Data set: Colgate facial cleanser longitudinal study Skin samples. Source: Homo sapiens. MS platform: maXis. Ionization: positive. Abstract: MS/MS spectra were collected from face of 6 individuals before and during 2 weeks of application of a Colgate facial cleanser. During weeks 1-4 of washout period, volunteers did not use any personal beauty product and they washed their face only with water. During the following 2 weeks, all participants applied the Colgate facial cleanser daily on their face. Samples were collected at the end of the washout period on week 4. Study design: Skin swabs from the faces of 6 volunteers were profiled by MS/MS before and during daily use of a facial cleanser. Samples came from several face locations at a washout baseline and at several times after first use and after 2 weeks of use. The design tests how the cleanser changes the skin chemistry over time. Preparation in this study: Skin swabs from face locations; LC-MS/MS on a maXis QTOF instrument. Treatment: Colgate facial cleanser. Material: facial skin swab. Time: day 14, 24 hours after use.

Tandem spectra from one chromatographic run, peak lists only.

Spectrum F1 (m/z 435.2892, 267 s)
{"mass": [109.026, 118.050, 121.069, 123.111, 137.132, 237.217, 255.232, 255.300, 256.230, 433.267], "I": [105, 105, 94, 96, 87, 123, 999, 83, 95, 224]}

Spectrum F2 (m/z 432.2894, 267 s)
{"mass": [104.074, 118.049, 181.097, 195.083, 200.130, 209.161, 249.108, 255.219, 415.251, 432.283], "I": [468, 531, 685, 475, 552, 454, 454, 936, 510, 999]}

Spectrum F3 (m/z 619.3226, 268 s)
{"mass": [133.083, 257.109, 347.148, 349.199, 351.214, 457.278, 515.295, 617.318, 617.380, 619.327], "I": [63, 47, 47, 63, 61, 139, 59, 70, 67, 999]}

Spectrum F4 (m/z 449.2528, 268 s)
{"mass": [95.085, 194.115, 217.124, 233.123, 279.200, 305.125, 334.166, 347.229, 429.110, 447.238], "I": [773, 809, 785, 868, 999, 809, 797, 844, 737, 999]}

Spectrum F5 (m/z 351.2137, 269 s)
{"mass": [128.069, 193.121, 195.106, 261.233, 306.068, 308.229, 317.195, 317.225, 335.217, 349.195], "I": [367, 405, 297, 124, 237, 211, 162, 297, 211, 999]}

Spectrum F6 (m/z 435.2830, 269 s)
{"mass": [93.069, 100.049, 111.085, 121.103, 167.108, 172.089, 251.121, 273.062, 417.264, 433.253], "I": [266, 235, 228, 286, 235, 290, 232, 228, 365, 999]}

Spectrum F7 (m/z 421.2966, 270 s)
{"mass": [120.025, 193.079, 224.126, 236.137, 296.105, 346.207, 403.256, 403.287, 419.257, 421.296], "I": [82, 81, 88, 75, 87, 87, 107, 121, 116, 999]}

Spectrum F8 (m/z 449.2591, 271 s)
{"mass": [137.060, 167.030, 193.124, 227.173, 291.150, 415.259, 432.252, 447.210, 447.271, 449.253], "I": [203, 186, 299, 203, 191, 196, 193, 181, 240, 999]}

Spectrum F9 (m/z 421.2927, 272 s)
{"mass": [95.052, 111.115, 224.131, 259.174, 313.207, 317.161, 419.190, 419.239, 419.278, 421.296], "I": [49, 50, 56, 51, 51, 52, 51, 71, 71, 999]}

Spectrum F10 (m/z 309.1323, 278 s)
{"mass": [121.102, 124.123, 149.126, 195.092, 274.193, 275.198, 293.215, 307.151, 307.245, 309.133], "I": [184, 304, 226, 189, 203, 193, 520, 244, 272, 999]}

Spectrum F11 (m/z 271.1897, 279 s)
{"mass": [95.085, 99.081, 137.130, 138.139, 155.139, 225.111, 229.213, 240.234, 252.206, 271.187], "I": [251, 130, 331, 128, 756, 210, 126, 425, 132, 999]}

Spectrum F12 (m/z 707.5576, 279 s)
{"mass": [113.097, 161.129, 209.078, 222.186, 311.053, 343.297, 365.274, 366.282, 377.195, 707.561], "I": [234, 257, 257, 250, 335, 556, 999, 643, 234, 413]}

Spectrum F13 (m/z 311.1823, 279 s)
{"mass": [97.062, 107.083, 119.078, 141.132, 237.150, 269.255, 271.258, 293.208, 309.204, 311.182], "I": [46, 107, 73, 63, 68, 56, 47, 101, 48, 999]}

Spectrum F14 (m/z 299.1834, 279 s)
{"mass": [109.098, 179.136, 241.049, 257.241, 258.257, 269.155, 283.247, 285.294, 297.240, 299.182], "I": [101, 117, 139, 132, 134, 92, 107, 97, 174, 999]}

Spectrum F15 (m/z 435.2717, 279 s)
{"mass": [124.076, 142.091, 245.144, 335.178, 417.267, 419.242, 419.275, 433.240, 433.291, 435.269], "I": [77, 74, 79, 99, 69, 91, 91, 357, 77, 999]}

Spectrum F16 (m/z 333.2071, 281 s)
{"mass": [145.055, 149.055, 167.072, 167.112, 183.075, 210.122, 212.243, 278.230, 315.111, 333.204], "I": [406, 398, 999, 503, 631, 436, 413, 398, 503, 699]}

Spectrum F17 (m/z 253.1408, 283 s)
{"mass": [100.089, 133.096, 162.136, 193.196, 209.191, 229.983, 236.126, 253.137], "I": [250, 54, 169, 57, 179, 169, 179, 999]}

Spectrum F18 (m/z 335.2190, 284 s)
{"mass": [143.072, 167.068, 217.128, 229.162, 264.106, 273.195, 293.197, 333.168, 333.212, 335.216], "I": [115, 82, 82, 74, 79, 112, 71, 70, 148, 999]}

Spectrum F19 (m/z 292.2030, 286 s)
{"mass": [97.099, 242.248, 245.198, 254.249, 257.212, 272.260, 273.187, 273.269, 274.190, 290.268], "I": [74, 111, 55, 87, 74, 99, 795, 51, 77, 999]}

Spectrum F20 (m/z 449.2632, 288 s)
{"mass": [96.057, 149.134, 167.063, 176.070, 275.132, 313.218, 431.247, 447.242, 447.280, 449.262], "I": [94, 98, 143, 105, 93, 92, 124, 183, 115, 999]}

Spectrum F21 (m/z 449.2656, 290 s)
{"mass": [146.116, 155.095, 193.120, 217.110, 233.118, 252.128, 391.202, 431.254, 447.254, 449.262], "I": [112, 99, 108, 117, 220, 107, 101, 245, 172, 999]}

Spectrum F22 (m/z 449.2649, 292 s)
{"mass": [121.040, 133.056, 166.092, 256.141, 293.093, 431.250, 432.258, 447.271, 447.301, 449.262], "I": [189, 98, 87, 91, 89, 105, 122, 113, 123, 999]}

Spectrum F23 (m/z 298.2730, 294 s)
{"mass": [86.055, 95.085, 97.098, 257.249, 261.146, 279.154, 279.231, 280.266, 281.265, 298.270], "I": [128, 210, 160, 167, 122, 120, 205, 999, 399, 580]}

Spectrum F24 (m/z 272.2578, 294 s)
{"mass": [104.071, 111.088, 117.055, 211.208, 212.204, 230.280, 240.228, 255.192, 257.142, 272.261], "I": [148, 38, 204, 100, 45, 22, 45, 81, 100, 999]}

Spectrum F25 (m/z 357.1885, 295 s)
{"mass": [109.106, 165.125, 177.132, 254.246, 255.254, 271.169, 337.237, 353.194, 355.247, 357.189], "I": [56, 39, 49, 636, 146, 62, 59, 50, 57, 999]}

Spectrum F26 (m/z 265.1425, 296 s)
{"mass": [106.134, 177.160, 181.123, 247.191, 263.190, 265.139], "I": [54, 106, 181, 111, 45, 999]}

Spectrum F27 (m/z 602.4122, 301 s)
{"mass": [133.079, 134.090, 171.103, 171.139, 172.144, 177.128, 585.393, 586.389, 599.360, 602.412], "I": [34, 34, 33, 999, 96, 49, 85, 80, 66, 593]}

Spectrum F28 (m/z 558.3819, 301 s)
{"mass": [138.103, 169.016, 171.140, 172.144, 209.119, 223.097, 401.234, 417.199, 541.384, 555.301], "I": [110, 146, 999, 285, 123, 146, 110, 109, 176, 134]}

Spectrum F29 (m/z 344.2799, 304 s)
{"mass": [85.033, 111.078, 163.076, 181.118, 226.117, 240.232, 241.234, 270.112, 285.208, 344.283], "I": [147, 129, 231, 111, 101, 161, 166, 103, 225, 999]}

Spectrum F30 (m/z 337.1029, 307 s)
{"mass": [83.048, 181.121, 196.113, 247.114, 257.218, 275.198, 290.136, 318.207, 321.242, 335.216], "I": [75, 56, 43, 52, 45, 65, 59, 70, 50, 999]}

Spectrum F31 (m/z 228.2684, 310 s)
{"mass": [102.086, 149.130, 167.106, 175.151, 181.022, 187.954, 200.132, 209.193, 212.195, 228.266], "I": [132, 91, 89, 83, 112, 111, 89, 94, 87, 999]}

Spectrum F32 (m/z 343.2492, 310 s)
{"mass": [105.031, 149.130, 163.107, 191.180, 195.134, 227.197, 240.225, 241.240, 323.270, 325.244], "I": [356, 465, 480, 380, 538, 674, 999, 380, 717, 352]}

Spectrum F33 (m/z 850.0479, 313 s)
{"mass": [119.081, 268.263, 415.209, 432.238, 433.234, 437.188, 438.190, 807.985, 808.995, 850.042], "I": [112, 204, 246, 148, 108, 999, 273, 810, 169, 181]}

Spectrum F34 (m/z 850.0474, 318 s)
{"mass": [311.126, 319.929, 543.972, 563.966, 675.982, 693.996, 807.997, 809.009, 810.006, 850.047], "I": [49, 50, 81, 91, 184, 54, 999, 234, 81, 423]}

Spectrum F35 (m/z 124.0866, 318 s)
{"mass": [123.962, 124.088], "I": [127, 999]}

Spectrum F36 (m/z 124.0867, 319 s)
{"mass": [123.969, 124.089, 124.345], "I": [386, 999, 44]}

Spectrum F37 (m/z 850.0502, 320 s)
{"mass": [145.101, 245.937, 318.307, 655.971, 675.991, 808.003, 809.005, 809.249, 848.481, 850.053], "I": [37, 68, 34, 33, 38, 999, 207, 35, 40, 146]}

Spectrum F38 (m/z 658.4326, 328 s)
{"mass": [278.285, 279.293, 306.285, 308.293, 309.291, 326.302, 327.311, 344.314, 345.321, 346.328], "I": [59, 40, 30, 255, 54, 105, 61, 999, 264, 42]}

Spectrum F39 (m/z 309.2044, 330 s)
{"mass": [97.063, 165.099, 178.093, 250.090, 286.106, 291.256, 292.194, 293.157, 293.211, 307.163], "I": [352, 508, 364, 502, 485, 421, 375, 999, 953, 393]}

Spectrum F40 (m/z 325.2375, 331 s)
{"mass": [117.054, 131.081, 173.126, 189.159, 207.064, 275.214, 308.258, 323.180, 323.258, 325.241], "I": [734, 331, 360, 412, 294, 417, 331, 322, 294, 999]}

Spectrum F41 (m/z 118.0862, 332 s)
{"mass": [118.087], "I": [999]}

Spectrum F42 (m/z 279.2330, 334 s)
{"mass": [93.066, 96.088, 133.055, 166.136, 188.144, 193.113, 217.201, 261.227, 277.160, 279.237], "I": [850, 627, 691, 701, 638, 701, 860, 903, 648, 999]}

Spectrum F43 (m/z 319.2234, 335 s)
{"mass": [149.102, 165.120, 189.165, 217.041, 235.137, 245.232, 277.210, 282.251, 295.197, 301.214], "I": [769, 557, 778, 730, 682, 528, 759, 999, 596, 500]}

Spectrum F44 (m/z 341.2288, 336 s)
{"mass": [106.049, 231.209, 245.146, 257.146, 259.170, 295.231, 306.202, 339.109, 339.253, 341.230], "I": [116, 69, 78, 75, 80, 67, 75, 101, 242, 999]}

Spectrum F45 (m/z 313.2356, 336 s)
{"mass": [95.085, 117.056, 126.100, 157.084, 165.129, 267.117, 268.260, 269.198, 297.251, 313.233], "I": [224, 999, 307, 265, 238, 213, 730, 325, 279, 691]}

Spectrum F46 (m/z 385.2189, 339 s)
{"mass": [133.084, 133.100, 151.098, 168.104, 199.168, 247.082, 305.263, 352.247, 353.266, 385.218], "I": [32, 73, 42, 45, 124, 33, 128, 54, 50, 999]}

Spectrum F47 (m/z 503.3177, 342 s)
{"mass": [109.097, 187.150, 262.139, 279.196, 309.155, 310.228, 345.231, 375.222, 501.309, 503.320], "I": [154, 150, 139, 161, 117, 143, 139, 117, 128, 999]}

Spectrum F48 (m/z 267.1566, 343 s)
{"mass": [127.013, 167.143, 207.129, 215.170, 231.172, 233.187, 249.179, 250.190, 251.202, 267.155], "I": [72, 72, 65, 63, 72, 78, 61, 102, 216, 999]}

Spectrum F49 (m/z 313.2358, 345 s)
{"mass": [85.099, 90.058, 107.085, 149.061, 255.097, 272.224, 294.213, 295.177, 295.228, 296.293], "I": [215, 438, 248, 294, 268, 999, 222, 232, 375, 323]}

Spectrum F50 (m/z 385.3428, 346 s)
{"mass": [84.076, 127.071, 133.107, 153.090, 206.090, 209.153, 241.152, 265.235, 383.200, 385.347], "I": [56, 56, 61, 55, 66, 82, 76, 96, 53, 999]}

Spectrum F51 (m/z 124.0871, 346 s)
{"mass": [123.038, 123.965, 124.068, 124.087], "I": [122, 152, 163, 999]}

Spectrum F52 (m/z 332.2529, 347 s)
{"mass": [90.052, 109.102, 125.096, 171.128, 181.161, 255.237, 272.220, 273.216, 297.209, 330.201], "I": [442, 176, 137, 165, 119, 232, 999, 153, 149, 133]}

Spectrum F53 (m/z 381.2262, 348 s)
{"mass": [215.129, 227.071, 297.184, 303.234, 327.263, 328.234, 364.317, 365.246, 379.241, 381.224], "I": [110, 129, 65, 69, 62, 81, 64, 72, 162, 999]}

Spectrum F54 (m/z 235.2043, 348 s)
{"mass": [109.092, 117.064, 125.135, 161.126, 164.149, 165.117, 165.165, 217.109, 217.198, 235.208], "I": [208, 93, 120, 149, 122, 140, 145, 124, 626, 999]}

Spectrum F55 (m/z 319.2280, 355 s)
{"mass": [85.098, 89.064, 97.105, 189.161, 190.166, 273.188, 274.190, 289.224, 301.212, 317.203], "I": [67, 67, 65, 71, 80, 999, 159, 74, 168, 124]}

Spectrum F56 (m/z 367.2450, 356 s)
{"mass": [89.059, 165.074, 206.125, 271.135, 327.203, 345.156, 345.203, 365.135, 365.262, 367.243], "I": [75, 82, 97, 73, 100, 72, 149, 220, 142, 999]}

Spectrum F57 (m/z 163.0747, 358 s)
{"mass": [105.033, 163.076], "I": [183, 999]}

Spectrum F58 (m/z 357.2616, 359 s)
{"mass": [96.087, 119.084, 129.088, 131.067, 163.072, 167.138, 193.121, 259.200, 294.242, 296.294], "I": [534, 372, 348, 465, 999, 575, 378, 395, 348, 761]}

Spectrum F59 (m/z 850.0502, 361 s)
{"mass": [228.905, 319.927, 523.971, 583.986, 675.969, 677.008, 808.002, 808.995, 810.012, 850.045], "I": [38, 40, 48, 96, 135, 49, 999, 158, 63, 307]}

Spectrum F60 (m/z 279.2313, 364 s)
{"mass": [91.055, 93.069, 107.086, 109.102, 137.135, 181.125, 183.133, 195.146, 261.230, 263.233], "I": [760, 927, 544, 688, 903, 999, 584, 728, 728, 791]}

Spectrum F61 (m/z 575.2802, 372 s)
{"mass": [89.058, 227.199, 327.194, 365.134, 455.334, 495.385, 496.387, 573.341, 573.417, 575.280], "I": [39, 48, 61, 54, 74, 185, 57, 54, 44, 999]}

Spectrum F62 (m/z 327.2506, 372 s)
{"mass": [95.090, 110.104, 117.057, 137.139, 161.097, 211.205, 212.205, 310.312, 325.277, 327.249], "I": [293, 300, 442, 247, 188, 999, 344, 479, 286, 694]}

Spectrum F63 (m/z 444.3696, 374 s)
{"mass": [89.054, 188.109, 199.067, 217.028, 223.163, 225.006, 227.200, 237.183, 427.313, 444.372], "I": [102, 91, 86, 103, 120, 94, 276, 77, 81, 999]}

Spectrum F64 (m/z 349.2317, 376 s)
{"mass": [121.094, 137.135, 192.111, 252.150, 257.251, 265.104, 288.193, 327.171, 347.209, 349.233], "I": [48, 57, 40, 44, 50, 49, 59, 43, 203, 999]}

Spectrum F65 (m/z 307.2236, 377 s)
{"mass": [121.014, 137.131, 163.093, 169.125, 203.183, 257.138, 261.201, 277.169, 277.225, 291.228], "I": [578, 638, 662, 891, 626, 902, 674, 999, 590, 566]}

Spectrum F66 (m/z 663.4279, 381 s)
{"mass": [194.102, 199.112, 265.136, 277.214, 313.276, 322.239, 446.274, 643.443, 661.448, 663.435], "I": [39, 39, 39, 53, 44, 39, 41, 37, 209, 999]}

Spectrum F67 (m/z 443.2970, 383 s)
{"mass": [95.085, 121.103, 133.087, 175.099, 187.141, 255.231, 325.173, 363.185, 441.332, 443.293], "I": [24, 21, 24, 25, 21, 22, 21, 22, 20, 999]}

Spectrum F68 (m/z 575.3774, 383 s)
{"mass": [133.080, 247.197, 252.125, 263.184, 264.132, 277.220, 279.229, 373.243, 389.325, 572.422], "I": [890, 770, 830, 890, 975, 878, 818, 938, 914, 999]}

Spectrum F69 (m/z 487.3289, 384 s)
{"mass": [87.076, 114.101, 116.066, 136.095, 217.120, 225.094, 277.244, 451.350, 477.780, 485.339], "I": [858, 999, 681, 787, 810, 752, 728, 846, 810, 693]}

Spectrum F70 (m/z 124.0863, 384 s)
{"mass": [123.091, 124.088], "I": [196, 999]}

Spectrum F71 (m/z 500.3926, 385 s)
{"mass": [227.128, 236.151, 279.114, 279.186, 445.345, 453.213, 474.224, 482.383, 497.362, 500.399], "I": [35, 577, 37, 36, 36, 35, 38, 134, 54, 999]}

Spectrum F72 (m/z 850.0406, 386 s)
{"mass": [175.987, 236.960, 299.915, 563.951, 675.975, 808.003, 809.011, 809.998, 847.516, 850.048], "I": [116, 113, 111, 120, 162, 999, 326, 109, 120, 444]}

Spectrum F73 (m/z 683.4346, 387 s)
{"mass": [99.043, 161.126, 371.227, 423.329, 481.338, 597.327, 625.378, 680.393, 681.428, 683.433], "I": [40, 36, 37, 46, 38, 65, 36, 51, 46, 999]}

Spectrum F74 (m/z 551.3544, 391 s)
{"mass": [85.103, 101.068, 103.044, 219.104, 249.115, 272.156, 467.262, 549.336, 549.377, 551.359], "I": [40, 44, 39, 41, 42, 40, 47, 41, 50, 999]}

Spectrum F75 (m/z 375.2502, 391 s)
{"mass": [239.144, 239.175, 243.156, 248.103, 276.293, 293.121, 315.232, 355.286, 373.229, 375.253], "I": [58, 49, 46, 46, 53, 67, 90, 44, 45, 999]}

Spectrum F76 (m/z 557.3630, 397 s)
{"mass": [112.087, 197.137, 211.060, 258.269, 307.274, 333.165, 539.415, 540.410, 554.437, 557.363], "I": [157, 112, 126, 105, 151, 112, 126, 110, 128, 999]}

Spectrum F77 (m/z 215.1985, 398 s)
{"mass": [85.098, 89.063, 103.076, 109.102, 125.093, 177.160], "I": [669, 495, 339, 689, 524, 999]}

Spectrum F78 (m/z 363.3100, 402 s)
{"mass": [89.059, 133.088, 169.202, 177.115, 195.118, 214.238, 251.131, 257.247, 361.227, 361.250], "I": [439, 421, 196, 223, 999, 184, 214, 188, 374, 366]}

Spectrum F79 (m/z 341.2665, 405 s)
{"mass": [95.084, 151.109, 163.080, 173.080, 240.229, 261.217, 296.292, 339.247, 339.298, 341.264], "I": [104, 60, 51, 50, 108, 55, 125, 104, 79, 999]}

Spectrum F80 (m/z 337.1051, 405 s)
{"mass": [135.082, 221.119, 257.190, 267.179, 277.186, 278.233, 291.201, 318.281, 319.277, 335.216], "I": [736, 736, 715, 589, 621, 999, 715, 589, 789, 789]}

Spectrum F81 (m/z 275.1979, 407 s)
{"mass": [91.055, 149.128, 182.117, 195.131, 238.085], "I": [611, 555, 999, 577, 422]}

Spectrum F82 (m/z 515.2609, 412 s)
{"mass": [137.093, 223.202, 289.173, 397.273, 399.288, 411.306, 435.298, 455.340, 513.350, 515.261], "I": [16, 29, 20, 15, 16, 17, 17, 18, 252, 999]}

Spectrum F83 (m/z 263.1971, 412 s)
{"mass": [83.090, 110.104, 150.108, 177.159, 181.153, 223.079, 244.209, 263.195], "I": [139, 192, 101, 135, 188, 85, 97, 999]}

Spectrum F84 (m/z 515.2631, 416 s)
{"mass": [223.205, 227.239, 239.149, 241.214, 397.272, 435.368, 436.376, 437.383, 513.353, 515.265], "I": [99, 63, 45, 60, 40, 390, 137, 25, 281, 999]}

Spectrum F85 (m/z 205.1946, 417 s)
{"mass": [135.113, 149.134, 151.146], "I": [999, 827, 551]}

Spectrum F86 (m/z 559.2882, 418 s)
{"mass": [109.065, 133.084, 259.185, 283.173, 439.337, 479.393, 480.390, 497.386, 557.406, 559.287], "I": [22, 58, 19, 32, 29, 133, 24, 20, 21, 999]}

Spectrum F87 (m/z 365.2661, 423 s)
{"mass": [151.099, 173.125, 179.071, 197.053, 237.191, 305.238, 319.157, 363.252, 363.290, 365.263], "I": [57, 45, 55, 48, 47, 53, 73, 125, 72, 999]}

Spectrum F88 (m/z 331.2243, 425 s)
{"mass": [95.082, 97.105, 133.086, 166.094, 221.224, 225.194, 257.098, 313.267, 315.158, 331.225], "I": [80, 80, 70, 73, 200, 101, 73, 117, 70, 999]}

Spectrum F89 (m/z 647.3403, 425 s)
{"mass": [95.086, 273.265, 331.226, 347.261, 527.392, 528.391, 567.447, 568.436, 645.423, 647.343], "I": [46, 36, 43, 39, 121, 57, 84, 38, 55, 999]}

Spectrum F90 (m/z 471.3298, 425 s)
{"mass": [91.075, 95.084, 109.102, 125.057, 151.112, 281.226, 453.323, 469.296, 469.336, 471.331], "I": [165, 173, 191, 142, 199, 163, 155, 183, 216, 999]}

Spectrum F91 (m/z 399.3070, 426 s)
{"mass": [95.047, 107.068, 187.036, 217.121, 233.114, 240.105, 296.289, 397.267, 397.296, 399.312], "I": [38, 146, 48, 26, 36, 32, 41, 69, 55, 999]}

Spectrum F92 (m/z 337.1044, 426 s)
{"mass": [174.956, 193.122, 263.200, 277.301, 291.205, 321.321, 332.412, 335.212, 335.256, 337.107], "I": [134, 116, 94, 81, 87, 90, 119, 81, 999, 921]}

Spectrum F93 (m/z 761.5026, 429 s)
{"mass": [313.264, 395.185, 419.231, 437.191, 521.315, 619.435, 744.796, 757.552, 759.492, 761.493], "I": [11, 11, 11, 17, 14, 13, 11, 11, 20, 999]}

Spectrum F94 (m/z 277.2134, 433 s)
{"mass": [97.065, 113.057, 151.063, 161.137, 163.110, 166.086, 167.091, 261.219, 262.195, 277.212], "I": [38, 23, 128, 32, 26, 849, 48, 31, 26, 999]}

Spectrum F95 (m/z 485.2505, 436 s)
{"mass": [95.087, 97.101, 125.128, 168.108, 195.123, 207.206, 243.235, 405.295, 483.348, 485.253], "I": [17, 10, 7, 6, 10, 10, 15, 11, 20, 999]}

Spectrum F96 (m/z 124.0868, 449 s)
{"mass": [107.081, 124.087], "I": [215, 999]}

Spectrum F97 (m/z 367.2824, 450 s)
{"mass": [95.046, 184.105, 215.166, 324.328, 344.200, 347.195, 365.146, 365.256, 365.290, 367.285], "I": [51, 28, 24, 125, 30, 33, 76, 28, 31, 999]}

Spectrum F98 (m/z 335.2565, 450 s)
{"mass": [119.085, 130.085, 161.093, 231.136, 267.227, 305.231, 305.255, 333.199, 333.242, 335.253], "I": [39, 39, 42, 44, 46, 30, 36, 37, 86, 999]}

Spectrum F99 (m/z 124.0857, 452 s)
{"mass": [105.955, 124.087], "I": [91, 999]}

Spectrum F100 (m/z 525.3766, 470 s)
{"mass": [95.085, 176.148, 220.125, 309.288, 442.359, 483.316, 483.397, 522.401, 523.358, 525.375], "I": [29, 17, 14, 15, 23, 14, 15, 21, 77, 999]}

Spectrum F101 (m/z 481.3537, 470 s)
{"mass": [94.074, 105.066, 125.093, 146.086, 223.094, 229.145, 245.076, 399.329, 479.349, 481.349], "I": [17, 17, 19, 18, 20, 17, 18, 17, 36, 999]}

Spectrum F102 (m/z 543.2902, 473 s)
{"mass": [227.202, 254.137, 271.260, 290.280, 311.289, 463.326, 508.418, 523.400, 541.374, 543.296], "I": [48, 54, 153, 50, 48, 71, 49, 53, 73, 999]}

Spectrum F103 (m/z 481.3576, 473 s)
{"mass": [177.116, 207.139, 219.129, 279.259, 290.211, 428.309, 459.961, 479.334, 479.361, 481.365], "I": [46, 37, 45, 42, 40, 42, 43, 46, 90, 999]}

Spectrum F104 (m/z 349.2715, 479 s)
{"mass": [95.078, 125.135, 179.140, 195.211, 249.184, 278.142, 291.268, 309.277, 347.260, 349.270], "I": [54, 62, 54, 61, 53, 53, 73, 49, 63, 999]}

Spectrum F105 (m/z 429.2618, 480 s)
{"mass": [101.071, 144.979, 197.129, 211.098, 311.305, 390.183, 409.347, 410.387, 427.301, 427.362], "I": [300, 399, 361, 225, 305, 310, 230, 211, 999, 455]}

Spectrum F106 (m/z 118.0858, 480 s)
{"mass": [98.951, 118.085], "I": [164, 999]}

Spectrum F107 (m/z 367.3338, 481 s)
{"mass": [124.118, 147.120, 149.109, 169.049, 189.160, 261.252, 313.293, 365.134, 365.274, 367.331], "I": [102, 105, 100, 103, 98, 175, 131, 410, 106, 999]}

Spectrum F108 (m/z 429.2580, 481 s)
{"mass": [156.075, 179.146, 205.199, 263.112, 271.166, 324.334, 412.307, 413.350, 427.313, 427.345], "I": [500, 490, 539, 597, 587, 480, 500, 803, 823, 999]}

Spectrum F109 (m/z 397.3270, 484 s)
{"mass": [108.088, 143.105, 191.070, 237.207, 243.156, 267.273, 335.214, 379.311, 395.315, 397.325], "I": [55, 46, 51, 46, 52, 53, 58, 72, 66, 999]}

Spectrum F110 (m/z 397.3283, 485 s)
{"mass": [125.094, 143.105, 163.144, 237.220, 255.227, 261.160, 379.324, 380.319, 395.319, 397.326], "I": [199, 200, 95, 226, 90, 82, 439, 113, 98, 999]}

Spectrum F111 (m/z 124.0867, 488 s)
{"mass": [107.063, 124.088], "I": [35, 999]}

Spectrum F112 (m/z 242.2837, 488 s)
{"mass": [97.097, 161.080, 177.125, 200.198, 224.064], "I": [451, 999, 512, 682, 573]}

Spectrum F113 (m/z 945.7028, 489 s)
{"mass": [115.112, 117.091, 173.152, 174.155, 191.161, 231.193, 233.172, 249.209, 289.234, 945.690], "I": [544, 237, 999, 163, 158, 583, 197, 125, 144, 118]}

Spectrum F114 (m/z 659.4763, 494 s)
{"mass": [99.082, 244.187, 333.175, 376.204, 403.199, 431.152, 443.286, 653.438, 656.444, 659.467], "I": [152, 182, 187, 152, 189, 196, 170, 173, 154, 999]}

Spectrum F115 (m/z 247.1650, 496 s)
{"mass": [124.085, 125.035, 125.074, 148.084, 247.164], "I": [999, 26, 42, 82, 770]}

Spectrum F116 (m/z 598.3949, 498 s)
{"mass": [87.045, 177.113, 188.099, 421.237, 461.259, 587.395, 587.911, 595.908, 596.424, 598.394], "I": [72, 90, 37, 40, 39, 42, 48, 36, 103, 999]}

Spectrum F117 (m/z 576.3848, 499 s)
{"mass": [89.057, 111.116, 177.117, 199.127, 221.135, 513.365, 569.298, 573.370, 574.433, 576.384], "I": [83, 52, 51, 50, 51, 50, 55, 47, 87, 999]}

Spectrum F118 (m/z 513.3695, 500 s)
{"mass": [81.031, 115.111, 117.089, 133.084, 173.154, 175.130, 214.157, 231.193, 510.347, 510.851], "I": [185, 579, 693, 244, 999, 179, 241, 429, 585, 532]}
